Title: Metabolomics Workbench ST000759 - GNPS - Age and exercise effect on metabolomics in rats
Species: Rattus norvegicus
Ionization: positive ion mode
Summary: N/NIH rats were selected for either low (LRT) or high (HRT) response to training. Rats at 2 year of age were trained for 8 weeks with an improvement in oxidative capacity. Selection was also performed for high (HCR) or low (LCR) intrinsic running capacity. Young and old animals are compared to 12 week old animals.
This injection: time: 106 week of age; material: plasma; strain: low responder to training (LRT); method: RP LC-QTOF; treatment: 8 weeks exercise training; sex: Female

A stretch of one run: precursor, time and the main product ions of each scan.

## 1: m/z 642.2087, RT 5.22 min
Product m/z	intensity
237.0750	22
281.0471	25
341.0215	21
355.0667	100
371.1003	66
429.0833	17
445.1095	25
593.1628	41
625.4182	20
642.2084	86

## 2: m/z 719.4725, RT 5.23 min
Product m/z	intensity
184.0716	34
219.1727	64
329.1529	9
340.2867	4
496.2848	10
543.4708	7
646.3645	5
702.4413	59
702.5072	4
719.4786	100

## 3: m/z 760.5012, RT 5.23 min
Product m/z	intensity
184.0726	78
185.0756	8
565.3887	3
575.4958	4
577.4982	5
701.5579	13
702.5596	100
702.6258	3
723.5141	3
742.5364	5

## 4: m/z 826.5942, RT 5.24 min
Product m/z	intensity
184.0723	17
391.2802	3
436.3413	6
608.3450	1
723.5411	3
808.5812	79
826.5848	100

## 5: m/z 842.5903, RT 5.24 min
Product m/z	intensity
184.0721	12
524.3758	1
622.3987	1
662.4431	2
783.4661	1
806.5717	1
824.5764	6
842.5875	100

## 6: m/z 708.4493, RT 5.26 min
Product m/z	intensity
88.1133	100
525.5033	6
621.3428	20
648.1466	5
649.4882	17
706.1632	6

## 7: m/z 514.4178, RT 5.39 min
Product m/z	intensity
59.0496	5
88.1132	13
328.2043	5
329.2075	7
358.2671	8
436.3893	14
453.3850	6
453.4204	6
454.3931	52
514.4202	100

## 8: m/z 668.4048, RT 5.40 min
Product m/z	intensity
159.0800	13
215.1413	6
253.1239	11
271.2096	6
309.1849	3
539.2521	9
595.3144	28
623.3101	5
651.3794	100
668.4102	30

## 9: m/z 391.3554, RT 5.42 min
Product m/z	intensity
57.0727	2
71.0873	3
113.1329	3
121.0283	2
149.0229	100
167.0335	14
261.1491	3
279.1588	8

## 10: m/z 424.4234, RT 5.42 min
Product m/z	intensity
59.0638	12
89.0604	12
133.0858	13
149.0256	8
151.0983	8
239.1483	100
355.2528	8
364.2594	38
407.3415	41
424.4254	27

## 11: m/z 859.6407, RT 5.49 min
Product m/z	intensity
301.1390	2
413.2647	100
469.3297	14
469.3591	12
859.6320	47

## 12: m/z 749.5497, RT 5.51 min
Product m/z	intensity
59.0599	1
184.0740	1
514.3448	1
566.4866	13
690.4821	17
732.4801	1
747.0967	1
749.5498	100

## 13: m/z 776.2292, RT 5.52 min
Product m/z	intensity
281.0505	13
355.0685	29
371.1020	30
429.0882	16
445.1187	17
503.1040	12
593.4511	28
717.4453	30
741.1915	12
776.2308	100

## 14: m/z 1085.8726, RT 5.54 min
Product m/z	intensity
117.0902	1
175.1315	2
233.1708	2
349.2613	2
407.2998	2
581.4320	1
773.5533	71
1068.8025	3
1068.8514	16
1085.8688	100

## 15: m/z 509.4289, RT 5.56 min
Product m/z	intensity
59.0628	26
88.1131	8
118.1242	12
119.0900	4
119.1220	6
391.3091	9
409.3272	6
451.3774	9
453.1176	5
509.4298	100

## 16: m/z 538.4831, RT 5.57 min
Product m/z	intensity
88.1137	48
151.0727	4
165.0884	3
177.0888	3
184.0753	3
265.1783	3
279.1995	4
409.3306	11
451.3788	37
538.4807	100

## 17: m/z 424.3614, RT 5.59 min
Product m/z	intensity
88.1188	6
89.0608	12
133.0868	25
239.1487	79
325.2877	11
325.3310	4
379.3320	5
389.2635	7
407.3330	32
424.3611	100

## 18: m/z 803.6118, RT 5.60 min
Product m/z	intensity
184.0723	3
203.1434	2
219.1738	100
220.1772	81
221.1803	22
413.2646	10
620.4719	1
730.4644	5
744.4603	1
786.5300	34

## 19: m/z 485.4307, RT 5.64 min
Product m/z	intensity
59.0632	23
450.2863	5
467.2863	3
468.3503	5
468.4220	3
468.4465	3
485.4308	100

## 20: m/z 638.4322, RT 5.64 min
Product m/z	intensity
88.1129	23
215.1472	1
223.0508	1
279.1154	1
335.1759	1
453.1232	3
509.1862	8
565.2475	6
621.3072	35
638.4304	100

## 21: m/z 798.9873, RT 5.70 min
Product m/z	intensity
149.0218	43
279.1657	34
391.2874	100
795.5275	7

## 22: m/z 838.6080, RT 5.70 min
Product m/z	intensity
184.0730	11
778.5204	1
780.5506	100
838.5975	28

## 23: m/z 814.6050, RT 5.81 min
Product m/z	intensity
184.0718	15
627.5321	1
631.4656	3
755.4598	4
756.5502	100
780.5505	2
781.5518	2
814.5977	21

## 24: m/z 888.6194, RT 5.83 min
Product m/z	intensity
184.0721	9
627.5356	2
628.5328	12
830.5651	100
888.6126	28

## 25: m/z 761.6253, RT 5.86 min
Product m/z	intensity
184.0726	27
524.3028	1
703.5701	100

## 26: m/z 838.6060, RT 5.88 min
Product m/z	intensity
184.0725	12
780.5493	100
838.5994	28

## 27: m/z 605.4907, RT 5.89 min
Product m/z	intensity
59.0636	6
307.2931	4
413.2623	3
427.3523	4
445.3658	54
503.4186	7
527.3185	3
545.3497	13
587.5013	4
605.4854	100

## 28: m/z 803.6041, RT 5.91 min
Product m/z	intensity
184.0731	47
413.2644	100
619.4651	14
620.4693	72
743.4594	10
744.4604	80
745.5513	58
778.5358	6
782.5643	32
783.5689	28

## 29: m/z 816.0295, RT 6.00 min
Product m/z	intensity
184.0737	8
645.4805	7
757.5583	10
769.4881	7
782.5715	6
786.0349	8
802.5324	17
803.5287	28
804.5519	11
816.0396	100

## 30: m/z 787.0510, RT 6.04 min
Product m/z	intensity
184.0730	19
185.0746	5
478.3246	5
550.3292	5
583.4744	6
658.9213	5
744.5707	4
745.5573	4
767.4998	4
787.0468	100

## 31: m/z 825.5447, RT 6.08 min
Product m/z	intensity
184.0726	7
185.0748	2
478.3306	8
550.3235	11
623.4965	3
697.4128	5
785.4448	3
806.5653	8
822.5944	3
825.5393	100

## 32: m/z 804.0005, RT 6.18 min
Product m/z	intensity
184.0728	49
185.0751	4
599.5015	1
621.4821	15
745.4750	15
758.5662	18
782.5653	75
783.5663	100
784.5718	46

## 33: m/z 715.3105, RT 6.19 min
Product m/z	intensity
178.1296	12
184.0772	93
211.0318	17
389.2472	6
574.4946	100
600.5237	51
655.1201	8

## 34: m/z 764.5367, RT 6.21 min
Product m/z	intensity
184.0722	2
327.2895	1
340.2844	1
579.5331	100
623.5019	74
764.5318	94

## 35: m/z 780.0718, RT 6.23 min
Product m/z	intensity
184.0740	60
185.0770	7
478.3350	1
575.4999	3
597.4921	8
721.4701	6
721.5018	2
758.5708	69
759.5716	100
760.5769	48

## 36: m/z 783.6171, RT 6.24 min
Product m/z	intensity
86.0978	4
125.0004	10
166.0633	2
184.0732	100
184.9625	2
185.0755	40
496.3416	3
497.3418	3
527.3334	2
781.0735	14

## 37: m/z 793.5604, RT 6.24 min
Product m/z	intensity
184.0736	100
185.0746	12
621.4855	11
624.5063	11
745.4753	14
758.5664	8
759.5648	6
780.5482	9
782.5657	83
783.5672	6

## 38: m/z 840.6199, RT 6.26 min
Product m/z	intensity
184.0726	11
655.5634	1
782.5675	100
840.6138	25

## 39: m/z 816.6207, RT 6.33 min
Product m/z	intensity
184.0730	14
758.5673	100
808.5823	5
816.6154	27

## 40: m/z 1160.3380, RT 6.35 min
Product m/z	intensity
184.0721	8
597.4872	7
758.5663	52
780.5490	69
781.5458	24
782.5602	31
804.5454	13
804.5744	13
808.5811	12
1160.3289	100

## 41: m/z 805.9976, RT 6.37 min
Product m/z	intensity
184.0728	74
622.4869	11
623.5021	11
746.4786	9
747.4899	13
780.5464	13
781.5570	9
784.5818	65
785.5826	100
786.5907	42

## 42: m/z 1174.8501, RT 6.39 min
Product m/z	intensity
758.5641	27
759.5640	15
780.5468	27
781.5461	17
782.5585	14
784.5804	77
785.5814	24
806.5596	51
807.5637	24
1174.8472	100

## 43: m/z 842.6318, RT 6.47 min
Product m/z	intensity
184.0730	11
659.5009	4
783.4918	5
784.5827	100
842.6296	18

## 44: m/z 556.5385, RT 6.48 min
Product m/z	intensity
89.0609	6
133.0854	16
177.1111	12
264.2701	13
282.2795	19
300.2902	13
318.2984	6
371.2283	70
538.5165	100
539.4094	15

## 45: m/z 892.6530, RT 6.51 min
Product m/z	intensity
184.0724	10
808.5864	3
809.5853	15
832.5552	1
834.5995	100
892.6495	26

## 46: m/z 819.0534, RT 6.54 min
Product m/z	intensity
184.0732	79
635.4996	100
759.4907	86
806.5604	34
807.5623	30
808.5834	22
809.5832	25
810.5919	38
811.6038	22
819.0621	44

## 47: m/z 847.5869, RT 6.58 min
Product m/z	intensity
184.0726	11
185.0771	1
397.3850	1
760.5816	12
787.4624	1
788.4719	3
847.5982	100

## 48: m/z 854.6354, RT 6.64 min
Product m/z	intensity
184.0721	11
671.4908	1
756.5543	1
795.4874	2
796.5825	100
854.6317	27

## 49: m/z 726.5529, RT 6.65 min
Product m/z	intensity
337.2692	5
361.2733	32
362.2760	59
363.2787	45
364.2618	22
365.2633	28
366.2720	20
484.2915	5
584.5081	10
585.5177	100

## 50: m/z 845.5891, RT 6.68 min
Product m/z	intensity
184.0728	17
673.5146	6
758.5703	21
762.5906	21
774.6042	6
786.5192	7
787.6003	15
797.5121	7
834.5972	42
845.5923	100

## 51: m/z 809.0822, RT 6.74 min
Product m/z	intensity
184.0731	100
673.5138	10
674.5178	9
760.5835	61
761.5811	60
782.5634	59
783.5659	50
797.4989	14
798.5191	8
809.0797	31

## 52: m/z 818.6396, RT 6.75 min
Product m/z	intensity
184.0736	26
760.5815	100
810.6151	1

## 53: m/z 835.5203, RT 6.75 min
Product m/z	intensity
86.0979	4
125.0002	8
184.0727	100
184.9614	3
185.0752	35
524.3707	3
525.3742	3
832.9373	19

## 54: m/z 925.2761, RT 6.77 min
Product m/z	intensity
355.0684	24
356.0704	9
371.0917	10
429.0764	9
445.1228	12
810.5915	9
834.5566	13
837.6157	22
890.2274	20
925.2693	100

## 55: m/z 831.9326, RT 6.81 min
Product m/z	intensity
184.0722	44
185.0727	3
506.3593	2
627.5225	2
649.5112	5
689.9282	1
773.5135	4
810.5986	82
811.6010	100
812.6052	41

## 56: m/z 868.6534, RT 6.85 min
Product m/z	intensity
184.0728	10
810.5995	100
868.6505	22

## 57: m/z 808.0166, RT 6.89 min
Product m/z	intensity
184.0730	42
185.0760	5
625.5134	2
749.5117	2
786.5975	66
787.6016	100
788.6033	50

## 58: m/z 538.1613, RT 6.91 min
Product m/z	intensity
147.0654	7
281.0512	29
282.0513	14
283.0487	38
328.9637	8
343.0153	6
417.0345	17
505.1053	26
521.1382	23
538.1633	100

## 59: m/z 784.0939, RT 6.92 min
Product m/z	intensity
124.9994	3
184.0726	100
185.0769	6
759.5684	5
780.5502	2
781.5477	6
782.1069	3
782.5657	3

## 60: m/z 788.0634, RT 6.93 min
Product m/z	intensity
86.0974	2
124.9998	5
184.0727	100
185.0760	18
785.0905	2

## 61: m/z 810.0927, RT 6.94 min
Product m/z	intensity
124.9995	2
184.0728	100
626.5200	4
649.5149	2
750.5092	5
786.5992	11
787.6005	10
808.0098	3
808.5794	12
810.0862	7

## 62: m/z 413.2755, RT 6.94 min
Product m/z	intensity
86.1016	5
162.9510	8
163.0177	6
184.0703	3
301.1422	25
319.1939	100
320.1971	58
323.2267	23
324.2443	3
396.4034	3

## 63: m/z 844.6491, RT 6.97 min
Product m/z	intensity
184.0728	11
786.5989	100
844.6505	22

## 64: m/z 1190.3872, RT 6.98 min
Product m/z	intensity
184.0706	6
259.1702	4
786.5975	78
787.5922	8
808.5800	98
809.5939	6
810.5907	6
811.5992	5
833.5945	4
1190.3739	100

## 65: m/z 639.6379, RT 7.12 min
Product m/z	intensity
88.1135	47
264.2690	6
282.2788	1
516.5191	1
534.5239	19
552.5347	9
566.2540	1
622.3127	2
622.4095	2
639.6393	100

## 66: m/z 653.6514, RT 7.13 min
Product m/z	intensity
102.1287	44
264.2681	15
265.2746	14
266.2757	5
534.5277	34
535.5273	22
536.5297	67
552.5336	23
554.5419	24
653.6516	100

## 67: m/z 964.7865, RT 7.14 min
Product m/z	intensity
413.2669	18
572.6934	1
574.5144	100
834.6053	1
961.7524	1
964.7952	55

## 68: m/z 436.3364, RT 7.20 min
Product m/z	intensity
57.0752	2
84.0814	4
102.1255	10
113.1326	4
149.0234	77
167.0325	20
271.9751	2
279.1552	12
353.1972	4
391.2875	100

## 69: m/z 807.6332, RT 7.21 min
Product m/z	intensity
184.0723	9
185.0764	1
492.3409	1
579.5325	18
624.5662	7
720.5529	11
748.5586	14
762.5920	1
763.6080	1
807.6288	100

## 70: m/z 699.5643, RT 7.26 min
Product m/z	intensity
59.0637	16
88.1121	2
309.1369	1
377.2599	2
601.5151	3
609.2681	5
699.5695	100

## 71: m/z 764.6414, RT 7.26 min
Product m/z	intensity
124.9996	4
184.0729	100
185.0759	44
186.0776	21
579.5352	5
762.1625	7

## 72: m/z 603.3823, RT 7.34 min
Product m/z	intensity
88.1138	86
89.0740	15
89.1168	22
213.1069	18
264.2669	53
265.2671	100
265.2883	27
269.1385	20
585.5718	20
603.3846	37

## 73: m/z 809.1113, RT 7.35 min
Product m/z	intensity
184.0728	46
624.5625	11
625.5758	16
748.5512	15
749.5607	16
774.5752	14
784.5783	62
788.6188	20
789.6110	14
809.0997	100

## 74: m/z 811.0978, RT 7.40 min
Product m/z	intensity
146.9809	8
184.0725	100
605.5485	17
627.5296	51
628.5353	11
751.5210	70
752.5238	18
788.6161	21
789.6118	6
811.0991	40

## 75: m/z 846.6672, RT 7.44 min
Product m/z	intensity
184.0727	10
788.6129	100
846.6628	27

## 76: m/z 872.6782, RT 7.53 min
Product m/z	intensity
184.0734	9
813.4755	1
814.6315	100
872.6824	33

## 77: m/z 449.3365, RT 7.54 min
Product m/z	intensity
59.0632	63
162.9493	1
350.3404	2
419.3108	10
419.8168	1
449.3365	100

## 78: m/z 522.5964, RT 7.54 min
Product m/z	intensity
88.1122	1
132.1381	13
151.0581	1
167.0731	1
184.0790	2
270.3141	1
435.2707	2
449.3972	1
487.4065	1
522.5961	100

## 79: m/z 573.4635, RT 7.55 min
Product m/z	intensity
59.0627	22
299.2557	4
300.2635	5
313.2830	2
314.2746	6
538.4861	19
573.4678	100

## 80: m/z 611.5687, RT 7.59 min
Product m/z	intensity
263.2358	2
311.2558	2
313.2735	22
314.2769	24
337.2722	19
338.2762	22
339.2900	2
340.2913	3
576.5054	100
594.5156	5

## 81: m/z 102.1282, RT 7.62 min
Product m/z	intensity
53.0054	1
57.0727	1
58.0680	4
59.9016	1
60.0476	47
60.0846	40
72.0815	1
74.0984	2
84.0876	1
102.1294	100

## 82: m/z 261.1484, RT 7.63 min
Product m/z	intensity
98.9761	100
139.9978	54
141.0403	38
159.0004	22
159.0342	38
160.0382	14
177.0754	25
201.0945	27
201.1136	16
226.1598	17

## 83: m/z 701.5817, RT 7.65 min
Product m/z	intensity
59.0632	19
88.1139	3
184.0740	1
303.2230	3
369.3505	3
537.4935	2
641.5117	10
666.5643	2
683.5225	2
701.5753	100

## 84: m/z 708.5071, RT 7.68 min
Product m/z	intensity
383.1269	3
439.2048	10
495.2750	10
551.3272	24
607.3881	25
663.4187	3
663.4586	45
667.2359	4
673.5448	4
708.5106	100

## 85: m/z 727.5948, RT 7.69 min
Product m/z	intensity
59.0622	26
337.2819	10
686.4227	11
727.5884	100

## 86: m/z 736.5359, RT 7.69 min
Product m/z	intensity
184.0716	14
369.3490	42
426.8190	19
463.3011	14
575.4966	31
701.5575	16
701.5893	14
719.5541	17
719.5849	28
736.5464	100

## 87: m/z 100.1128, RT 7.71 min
Product m/z	intensity
53.0395	3
54.8929	3
55.0575	100
55.0806	2
58.0683	5
83.0871	75
100.1134	91

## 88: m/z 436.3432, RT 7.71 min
Product m/z	intensity
71.0869	9
102.1226	4
149.0242	100
167.0329	18
279.1638	17
353.1597	8
391.2821	76
396.8243	7
406.3076	13
419.2723	10

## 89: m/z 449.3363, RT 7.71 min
Product m/z	intensity
59.0627	61
102.1293	1
206.0464	1
350.3427	7
410.3025	2
410.3337	3
418.8379	6
419.3063	3
419.3282	12
449.3367	100

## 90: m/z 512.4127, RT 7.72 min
Product m/z	intensity
89.0620	4
133.0855	9
177.1118	5
195.1240	2
239.1452	2
283.1686	1
327.2035	40
495.3841	11
510.7841	1
512.4159	100

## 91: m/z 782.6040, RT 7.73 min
Product m/z	intensity
184.0725	40
599.5043	5
641.5848	100
723.4883	3

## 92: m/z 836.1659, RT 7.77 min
Product m/z	intensity
652.5973	72
653.6008	11
776.5887	100
777.5937	21
836.1644	20

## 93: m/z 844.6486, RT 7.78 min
Product m/z	intensity
184.0728	12
661.5443	1
664.6274	3
682.6310	6
784.5809	2
785.5425	10
786.5950	100
835.6609	2
836.6600	2

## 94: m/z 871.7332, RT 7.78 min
Product m/z	intensity
184.0725	14
812.5562	1
813.6814	100
871.7311	21

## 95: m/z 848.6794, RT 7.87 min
Product m/z	intensity
184.0730	18
789.4818	2
789.5644	2
790.6291	100

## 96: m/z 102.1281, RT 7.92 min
Product m/z	intensity
53.0049	1
57.0732	1
58.0684	4
59.9023	1
60.0476	42
60.0843	39
72.0815	1
74.0989	3
102.1295	100

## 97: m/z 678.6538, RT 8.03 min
Product m/z	intensity
59.0628	10
88.1119	12
369.3523	5
580.5416	13
598.4741	4
602.5849	9
643.5280	6
660.6266	11
661.4351	6
678.6517	100

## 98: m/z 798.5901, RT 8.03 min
Product m/z	intensity
149.0235	3
264.2686	22
282.2784	3
391.2854	15
588.6029	2
600.6053	13
602.6190	3
618.6164	47
636.6247	7
780.6707	100

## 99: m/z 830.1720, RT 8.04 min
Product m/z	intensity
184.0755	27
640.5942	13
641.6082	20
652.5973	13
668.6677	12
764.5956	26
765.5913	13
777.5947	19
823.6649	100
824.6710	84

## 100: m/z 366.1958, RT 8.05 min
Product m/z	intensity
84.0815	3
88.1127	49
180.0771	2
181.0624	5
201.0473	12
279.0912	100
306.1703	4
349.2408	3
349.2971	3
366.1951	18
